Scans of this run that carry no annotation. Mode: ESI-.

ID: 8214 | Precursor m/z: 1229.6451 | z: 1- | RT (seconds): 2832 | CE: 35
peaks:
473.302 [4]
737.439 [11]
755.351 [2]
865.435 [1]
882.477 [3]
883.499 [1]
993.500 [8]
1011.522 [6]
1163.567 [3]
1181.561 [4]
1193.628 [6]
1199.697 [4]
1211.550 [100]
//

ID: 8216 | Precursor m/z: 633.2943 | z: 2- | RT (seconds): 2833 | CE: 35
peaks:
459.245 [13]
477.241 [13]
496.143 [15]
503.478 [73]
518.533 [19]
552.395 [47]
559.149 [18]
588.346 [63]
603.234 [83]
610.320 [46]
614.396 [33]
615.288 [100]
1104.832 [18]
1105.576 [21]
//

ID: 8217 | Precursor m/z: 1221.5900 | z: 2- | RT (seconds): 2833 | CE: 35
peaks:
587.488 [11]
605.466 [25]
631.455 [10]
719.536 [15]
763.512 [26]
851.490 [15]
925.575 [100]
997.594 [25]
1013.405 [11]
1075.486 [11]
1159.631 [34]
1200.717 [9]
1202.746 [39]
1203.640 [51]
//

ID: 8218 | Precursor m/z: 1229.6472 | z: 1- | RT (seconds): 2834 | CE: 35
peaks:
473.252 [4]
737.501 [13]
754.491 [2]
755.446 [2]
772.539 [1]
865.404 [1]
882.396 [1]
993.504 [5]
1011.543 [5]
1163.657 [1]
1181.680 [5]
1193.567 [7]
1199.551 [3]
1211.546 [100]
//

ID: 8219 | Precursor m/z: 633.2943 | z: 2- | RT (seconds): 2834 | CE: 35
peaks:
518.415 [2]
552.511 [3]
568.143 [1]
571.311 [1]
589.390 [5]
603.411 [5]
604.527 [1]
610.340 [100]
611.678 [1]
615.371 [11]
616.419 [3]
624.132 [3]
1059.430 [4]
1105.655 [2]
//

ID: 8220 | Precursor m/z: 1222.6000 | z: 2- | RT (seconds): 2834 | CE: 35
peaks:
605.476 [18]
719.605 [16]
763.451 [30]
764.526 [13]
851.415 [23]
925.473 [100]
926.537 [41]
997.495 [23]
998.555 [13]
1159.521 [34]
1160.590 [12]
1201.113 [11]
1203.523 [64]
1204.580 [37]
//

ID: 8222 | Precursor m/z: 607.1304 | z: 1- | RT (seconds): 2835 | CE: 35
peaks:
193.007 [15]
197.057 [17]
261.178 [10]
336.279 [11]
382.983 [8]
408.972 [25]
413.065 [34]
451.092 [9]
545.414 [47]
546.978 [100]
562.564 [13]
563.438 [49]
588.421 [29]
589.396 [83]
//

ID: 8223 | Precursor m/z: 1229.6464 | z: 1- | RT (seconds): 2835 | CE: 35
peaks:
473.283 [4]
737.527 [12]
754.486 [1]
755.465 [2]
865.524 [2]
993.424 [6]
1011.583 [5]
1163.579 [3]
1181.625 [5]
1193.535 [7]
1199.623 [3]
1211.541 [100]
//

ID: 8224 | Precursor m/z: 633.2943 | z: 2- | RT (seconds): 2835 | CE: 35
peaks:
552.371 [2]
589.437 [5]
598.449 [1]
603.449 [4]
604.483 [2]
610.365 [100]
615.313 [15]
616.379 [6]
624.312 [2]
1059.338 [2]
1106.751 [1]
//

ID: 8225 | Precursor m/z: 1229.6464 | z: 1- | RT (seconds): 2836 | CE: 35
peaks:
473.338 [4]
737.487 [11]
738.495 [2]
755.562 [2]
993.534 [6]
994.530 [2]
1011.484 [5]
1012.630 [2]
1163.654 [2]
1181.604 [4]
1193.574 [6]
1199.645 [3]
1211.531 [100]
1212.623 [27]
//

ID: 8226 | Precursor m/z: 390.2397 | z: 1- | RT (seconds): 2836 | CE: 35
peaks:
130.045 [47]
163.985 [5]
167.079 [2]
216.085 [18]
225.239 [2]
242.213 [5]
259.129 [100]
260.154 [7]
277.116 [3]
328.371 [1]
346.341 [7]
//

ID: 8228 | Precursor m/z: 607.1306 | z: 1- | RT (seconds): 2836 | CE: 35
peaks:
193.066 [14]
197.103 [8]
261.157 [10]
265.064 [11]
336.297 [9]
383.028 [8]
409.075 [42]
413.060 [34]
545.371 [29]
547.090 [100]
562.387 [11]
563.406 [33]
588.286 [19]
589.350 [61]
//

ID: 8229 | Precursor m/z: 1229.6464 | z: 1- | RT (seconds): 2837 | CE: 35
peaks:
473.323 [5]
737.406 [10]
738.559 [4]
755.493 [3]
993.496 [5]
994.580 [3]
1011.519 [5]
1163.548 [2]
1181.537 [4]
1193.499 [6]
1194.556 [2]
1199.610 [3]
1211.626 [100]
1212.552 [37]
//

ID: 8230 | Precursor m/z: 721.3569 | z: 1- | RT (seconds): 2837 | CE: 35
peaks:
214.086 [2]
257.213 [6]
275.103 [4]
334.249 [2]
388.254 [32]
479.328 [5]
485.425 [2]
503.361 [5]
546.384 [4]
590.408 [9]
659.525 [5]
676.395 [3]
677.521 [3]
703.339 [100]
//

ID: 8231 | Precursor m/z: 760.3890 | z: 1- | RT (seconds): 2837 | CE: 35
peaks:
298.324 [1]
412.284 [1]
428.431 [1]
445.327 [6]
461.245 [2]
525.289 [38]
543.414 [8]
611.458 [3]
629.433 [5]
715.534 [1]
716.471 [3]
730.551 [2]
742.416 [100]
//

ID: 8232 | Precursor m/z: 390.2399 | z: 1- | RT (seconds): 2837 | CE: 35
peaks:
128.975 [1]
130.076 [48]
147.033 [2]
163.970 [11]
167.148 [1]
216.072 [18]
225.136 [3]
242.161 [4]
259.152 [100]
260.143 [5]
277.223 [3]
346.392 [5]
372.337 [2]
//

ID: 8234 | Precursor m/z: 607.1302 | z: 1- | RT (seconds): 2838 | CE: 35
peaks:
193.090 [16]
197.010 [16]
261.148 [8]
265.178 [13]
309.023 [9]
408.986 [50]
412.969 [27]
545.305 [24]
547.070 [100]
562.494 [9]
563.338 [26]
576.478 [9]
588.436 [25]
589.292 [53]
//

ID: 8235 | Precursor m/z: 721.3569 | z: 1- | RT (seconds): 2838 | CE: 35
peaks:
214.065 [3]
257.204 [4]
275.206 [3]
334.290 [2]
388.250 [35]
479.456 [4]
502.854 [2]
503.515 [5]
546.412 [5]
590.287 [9]
659.471 [6]
676.493 [3]
677.526 [2]
703.362 [100]
//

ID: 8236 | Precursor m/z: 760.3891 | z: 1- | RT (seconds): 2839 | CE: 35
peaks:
298.262 [2]
428.371 [1]
445.382 [4]
461.228 [1]
525.299 [38]
543.281 [6]
560.233 [1]
611.293 [3]
629.441 [6]
716.624 [3]
724.421 [1]
730.271 [2]
742.341 [100]
//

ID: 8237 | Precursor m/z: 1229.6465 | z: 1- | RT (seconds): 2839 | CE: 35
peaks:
473.365 [5]
737.474 [12]
738.542 [3]
755.509 [3]
993.514 [5]
994.525 [2]
1011.482 [6]
1181.603 [4]
1193.538 [5]
1194.566 [2]
1199.646 [5]
1200.703 [2]
1211.562 [100]
1212.554 [38]
//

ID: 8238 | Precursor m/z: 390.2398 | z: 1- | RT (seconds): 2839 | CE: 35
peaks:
129.119 [2]
130.064 [49]
139.143 [1]
146.964 [4]
164.017 [23]
167.085 [2]
216.125 [17]
225.162 [6]
242.175 [11]
259.131 [100]
260.112 [5]
277.302 [4]
328.407 [2]
346.347 [16]
//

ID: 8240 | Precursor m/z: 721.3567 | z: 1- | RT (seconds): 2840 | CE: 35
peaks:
214.212 [2]
257.150 [5]
275.186 [2]
331.389 [2]
388.269 [32]
479.440 [3]
503.413 [6]
546.413 [4]
589.834 [2]
590.462 [8]
659.529 [5]
676.442 [2]
677.514 [3]
703.347 [100]
//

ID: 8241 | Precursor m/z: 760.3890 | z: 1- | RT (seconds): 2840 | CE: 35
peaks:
298.355 [2]
428.370 [1]
445.453 [5]
461.345 [1]
525.371 [41]
543.467 [6]
585.185 [1]
611.387 [1]
629.414 [6]
716.552 [7]
724.524 [1]
730.542 [3]
742.367 [100]
//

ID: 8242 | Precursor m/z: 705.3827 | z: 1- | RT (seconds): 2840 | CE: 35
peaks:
495.411 [2]
513.356 [1]
557.320 [9]
575.419 [1]
600.421 [3]
643.527 [2]
657.490 [2]
660.405 [2]
661.488 [2]
686.518 [18]
687.417 [100]
//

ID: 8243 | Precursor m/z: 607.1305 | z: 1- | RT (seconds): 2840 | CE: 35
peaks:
193.127 [18]
197.058 [10]
261.126 [9]
408.941 [55]
413.001 [25]
442.296 [13]
545.378 [27]
546.907 [100]
563.349 [34]
564.385 [20]
578.392 [9]
589.315 [63]
590.360 [27]
598.631 [14]
//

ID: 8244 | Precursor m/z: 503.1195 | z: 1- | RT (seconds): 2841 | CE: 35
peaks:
241.208 [21]
253.188 [37]
312.355 [52]
369.394 [21]
376.183 [20]
388.380 [19]
431.468 [42]
441.732 [25]
446.216 [27]
457.261 [100]
458.431 [38]
459.322 [89]
484.119 [24]
485.369 [85]
//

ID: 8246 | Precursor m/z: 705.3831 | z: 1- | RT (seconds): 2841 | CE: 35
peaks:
477.452 [1]
495.338 [2]
513.366 [2]
557.312 [9]
600.409 [3]
643.514 [2]
657.486 [2]
660.368 [1]
661.537 [2]
669.353 [2]
674.532 [1]
686.555 [20]
687.408 [100]
//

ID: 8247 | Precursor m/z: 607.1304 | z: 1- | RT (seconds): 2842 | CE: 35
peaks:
193.018 [15]
265.096 [11]
409.035 [35]
413.010 [32]
442.182 [16]
545.284 [31]
546.400 [14]
547.002 [68]
563.295 [44]
564.394 [21]
577.231 [16]
589.429 [100]
590.460 [35]
598.811 [28]
//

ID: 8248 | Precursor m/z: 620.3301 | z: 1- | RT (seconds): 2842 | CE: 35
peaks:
214.070 [6]
257.116 [17]
275.241 [11]
388.250 [100]
445.265 [6]
489.325 [4]
553.480 [3]
558.447 [16]
575.701 [3]
576.404 [36]
585.426 [3]
601.374 [6]
602.382 [38]
611.051 [7]
//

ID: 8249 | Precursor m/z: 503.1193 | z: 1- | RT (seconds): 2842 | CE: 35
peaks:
253.120 [99]
312.267 [18]
341.324 [14]
345.224 [15]
357.113 [30]
369.169 [23]
370.305 [89]
374.146 [14]
443.485 [15]
457.192 [100]
458.273 [21]
459.342 [73]
484.268 [14]
485.243 [53]
//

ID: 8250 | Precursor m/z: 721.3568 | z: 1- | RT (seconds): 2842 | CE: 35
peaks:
257.109 [5]
275.138 [2]
388.265 [40]
389.231 [6]
479.311 [3]
503.371 [6]
546.310 [3]
590.298 [11]
591.387 [3]
659.473 [5]
660.474 [3]
678.461 [2]
703.426 [100]
704.384 [36]
//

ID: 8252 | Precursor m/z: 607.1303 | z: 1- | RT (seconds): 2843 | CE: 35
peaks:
193.006 [22]
197.096 [13]
261.195 [9]
265.099 [13]
309.127 [9]
408.977 [69]
412.952 [34]
442.266 [9]
545.357 [9]
546.972 [100]
563.286 [14]
589.231 [16]
590.037 [22]
598.843 [10]
//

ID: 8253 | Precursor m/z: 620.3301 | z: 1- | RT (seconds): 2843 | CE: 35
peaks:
214.179 [5]
257.119 [13]
275.181 [9]
378.264 [2]
388.372 [100]
445.236 [6]
489.420 [5]
553.327 [2]
558.457 [13]
576.319 [40]
584.376 [2]
601.764 [9]
602.390 [28]
611.134 [4]
//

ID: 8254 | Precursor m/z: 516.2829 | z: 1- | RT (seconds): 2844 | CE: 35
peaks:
255.007 [5]
316.302 [1]
367.322 [2]
385.224 [3]
486.335 [100]
498.339 [17]
//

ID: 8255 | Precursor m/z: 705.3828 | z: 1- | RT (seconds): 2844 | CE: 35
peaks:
477.353 [1]
495.376 [2]
513.313 [2]
557.372 [9]
600.457 [3]
643.482 [2]
657.356 [2]
660.385 [2]
661.408 [2]
669.439 [1]
675.594 [1]
686.395 [24]
687.422 [100]
//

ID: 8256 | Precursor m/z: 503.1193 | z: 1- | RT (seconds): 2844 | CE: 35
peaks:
203.109 [9]
253.089 [48]
312.300 [18]
357.397 [30]
370.243 [49]
442.267 [40]
443.235 [14]
457.238 [29]
458.294 [11]
459.394 [100]
460.495 [20]
472.390 [9]
484.278 [10]
485.347 [30]
//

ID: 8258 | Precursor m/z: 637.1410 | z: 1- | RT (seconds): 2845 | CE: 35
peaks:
223.122 [58]
265.166 [18]
284.041 [30]
285.086 [33]
291.117 [26]
309.188 [26]
413.023 [23]
438.936 [77]
472.258 [21]
576.964 [100]
592.385 [25]
593.368 [21]
618.342 [98]
619.357 [51]
//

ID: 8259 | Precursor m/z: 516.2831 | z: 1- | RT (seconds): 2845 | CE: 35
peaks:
255.144 [4]
367.332 [2]
385.337 [3]
455.434 [1]
486.344 [100]
498.348 [14]
//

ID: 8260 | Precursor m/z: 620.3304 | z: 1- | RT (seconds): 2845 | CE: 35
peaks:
213.983 [6]
257.121 [14]
275.115 [7]
357.399 [2]
388.250 [100]
445.361 [6]
489.271 [6]
558.378 [12]
575.503 [3]
576.383 [40]
584.525 [2]
601.472 [6]
602.368 [28]
611.046 [10]
//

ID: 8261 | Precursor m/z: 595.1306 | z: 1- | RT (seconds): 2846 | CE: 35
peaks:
196.997 [9]
213.194 [6]
222.988 [5]
327.026 [16]
371.061 [100]
389.118 [10]
397.006 [23]
432.313 [6]
550.340 [17]
551.350 [8]
559.310 [8]
576.359 [30]
577.278 [19]
585.452 [6]
//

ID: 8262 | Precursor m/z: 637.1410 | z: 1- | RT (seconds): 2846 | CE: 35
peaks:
223.121 [39]
224.190 [29]
266.241 [20]
286.227 [20]
292.066 [25]
439.291 [35]
440.116 [23]
523.453 [23]
578.054 [100]
593.498 [51]
594.367 [33]
607.568 [33]
619.605 [81]
620.379 [94]
//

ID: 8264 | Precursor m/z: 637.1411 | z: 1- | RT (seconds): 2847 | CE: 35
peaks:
197.082 [14]
223.106 [72]
265.088 [27]
284.053 [12]
285.159 [15]
291.172 [23]
371.107 [16]
412.898 [40]
438.931 [73]
577.051 [100]
592.450 [11]
593.405 [12]
618.330 [45]
619.283 [33]
//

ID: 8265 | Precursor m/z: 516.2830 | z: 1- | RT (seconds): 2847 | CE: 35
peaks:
255.107 [3]
316.212 [1]
367.347 [1]
385.334 [3]
455.416 [1]
486.331 [100]
498.364 [13]
//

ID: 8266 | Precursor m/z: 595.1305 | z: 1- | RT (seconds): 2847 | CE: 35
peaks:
172.948 [2]
197.125 [6]
223.137 [2]
265.124 [4]
291.149 [3]
327.151 [10]
353.174 [2]
371.097 [100]
389.215 [6]
397.106 [22]
550.436 [5]
559.286 [3]
576.397 [13]
577.333 [9]
//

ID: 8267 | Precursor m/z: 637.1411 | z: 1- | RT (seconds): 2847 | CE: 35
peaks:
283.952 [21]
394.230 [19]
472.362 [22]
508.404 [29]
522.473 [37]
551.747 [28]
557.393 [28]
577.551 [19]
593.425 [74]
597.658 [35]
603.292 [21]
607.560 [43]
619.301 [100]
620.364 [18]
//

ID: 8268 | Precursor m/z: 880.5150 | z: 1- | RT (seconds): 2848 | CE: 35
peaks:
424.373 [2]
559.189 [3]
633.381 [2]
651.525 [40]
749.412 [8]
751.615 [2]
806.613 [3]
817.914 [2]
836.570 [15]
844.728 [3]
848.724 [2]
850.286 [6]
862.450 [100]
863.572 [3]
//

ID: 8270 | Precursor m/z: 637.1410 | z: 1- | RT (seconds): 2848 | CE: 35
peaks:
197.118 [14]
223.118 [72]
265.188 [23]
291.193 [23]
309.090 [10]
371.104 [11]
413.050 [32]
431.082 [10]
439.024 [85]
532.931 [7]
576.425 [8]
577.100 [100]
618.344 [19]
619.297 [15]
//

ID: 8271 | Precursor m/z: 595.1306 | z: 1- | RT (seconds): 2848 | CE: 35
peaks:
190.950 [3]
197.045 [5]
223.038 [2]
265.188 [5]
327.108 [11]
353.125 [2]
371.027 [100]
389.118 [7]
397.157 [17]
550.318 [3]
551.437 [2]
564.423 [2]
576.380 [7]
577.292 [7]
//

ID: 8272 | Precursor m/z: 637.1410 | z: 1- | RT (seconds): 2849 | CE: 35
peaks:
223.006 [52]
224.169 [36]
276.172 [18]
425.463 [23]
438.727 [19]
440.129 [46]
523.272 [26]
524.295 [19]
578.096 [83]
594.466 [38]
607.471 [23]
608.524 [20]
619.236 [18]
620.430 [100]
//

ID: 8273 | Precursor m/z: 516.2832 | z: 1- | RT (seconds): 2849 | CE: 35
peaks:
255.118 [4]
256.192 [1]
267.155 [2]
316.312 [1]
367.287 [2]
385.323 [4]
386.251 [1]
455.419 [1]
486.387 [100]
487.361 [28]
498.339 [16]
499.336 [5]
//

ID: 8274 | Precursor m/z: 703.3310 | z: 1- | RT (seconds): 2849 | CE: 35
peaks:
554.411 [2]
587.466 [1]
588.567 [2]
658.562 [1]
659.545 [2]
667.307 [1]
673.455 [2]
685.257 [100]
//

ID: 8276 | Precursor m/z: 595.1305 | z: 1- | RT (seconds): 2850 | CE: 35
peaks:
172.891 [3]
197.084 [4]
265.210 [4]
291.208 [3]
327.081 [12]
353.100 [4]
371.059 [100]
372.169 [4]
389.188 [7]
397.079 [21]
551.344 [3]
552.313 [4]
577.186 [9]
578.331 [5]
//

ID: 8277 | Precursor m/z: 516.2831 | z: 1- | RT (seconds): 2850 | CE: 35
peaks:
255.103 [4]
256.122 [1]
267.221 [3]
316.264 [2]
367.210 [2]
385.264 [4]
455.374 [1]
486.383 [100]
487.356 [45]
498.342 [17]
499.386 [8]
//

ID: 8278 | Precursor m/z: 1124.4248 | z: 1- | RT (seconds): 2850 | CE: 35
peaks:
718.705 [10]
950.827 [13]
1033.990 [7]
1062.582 [18]
1064.764 [8]
1079.972 [14]
1080.781 [12]
1088.393 [12]
1093.224 [8]
1094.489 [8]
1100.705 [7]
1102.742 [7]
1105.562 [47]
1106.462 [100]
//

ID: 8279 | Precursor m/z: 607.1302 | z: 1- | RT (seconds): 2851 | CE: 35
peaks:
380.185 [9]
442.242 [19]
492.357 [17]
493.375 [94]
507.084 [7]
522.804 [7]
546.332 [11]
548.085 [9]
564.381 [67]
578.541 [64]
579.391 [9]
590.226 [100]
591.469 [18]
599.476 [55]
//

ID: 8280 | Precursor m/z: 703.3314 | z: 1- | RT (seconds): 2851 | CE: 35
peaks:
554.159 [2]
587.455 [2]
588.544 [2]
613.853 [1]
658.449 [5]
659.471 [4]
667.484 [1]
672.592 [2]
673.603 [2]
681.306 [1]
684.503 [19]
685.400 [100]
693.466 [1]
//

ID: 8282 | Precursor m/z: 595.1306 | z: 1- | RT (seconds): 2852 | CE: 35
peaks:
172.998 [3]
197.095 [5]
223.104 [2]
265.149 [3]
291.155 [3]
327.108 [10]
371.075 [100]
372.104 [4]
389.086 [6]
397.069 [20]
551.335 [3]
552.311 [3]
577.283 [10]
578.385 [4]
//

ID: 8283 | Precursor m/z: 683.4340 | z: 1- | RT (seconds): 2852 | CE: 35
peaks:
241.155 [100]
242.210 [15]
342.375 [48]
354.170 [20]
552.377 [14]
567.519 [14]
568.549 [18]
633.383 [49]
639.576 [26]
659.495 [13]
664.450 [38]
665.430 [87]
666.345 [12]
673.721 [21]
//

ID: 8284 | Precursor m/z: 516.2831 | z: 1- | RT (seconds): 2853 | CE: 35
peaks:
255.075 [4]
256.131 [2]
267.255 [2]
316.278 [2]
367.328 [2]
385.276 [4]
455.429 [1]
486.398 [100]
487.348 [35]
498.361 [16]
499.346 [7]
//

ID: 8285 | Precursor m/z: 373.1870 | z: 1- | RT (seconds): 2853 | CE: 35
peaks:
112.983 [53]
118.985 [100]
130.892 [26]
142.925 [85]
148.821 [14]
160.938 [26]
178.955 [58]
193.089 [59]
211.118 [7]
328.154 [10]
329.251 [16]
342.203 [8]
354.296 [18]
355.277 [7]
//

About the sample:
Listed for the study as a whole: food metagenome, blank sample
Mass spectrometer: LTQ-FT (Thermo Fisher Scientific)
Run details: organism: food metagenome; food: Natto
Dataset: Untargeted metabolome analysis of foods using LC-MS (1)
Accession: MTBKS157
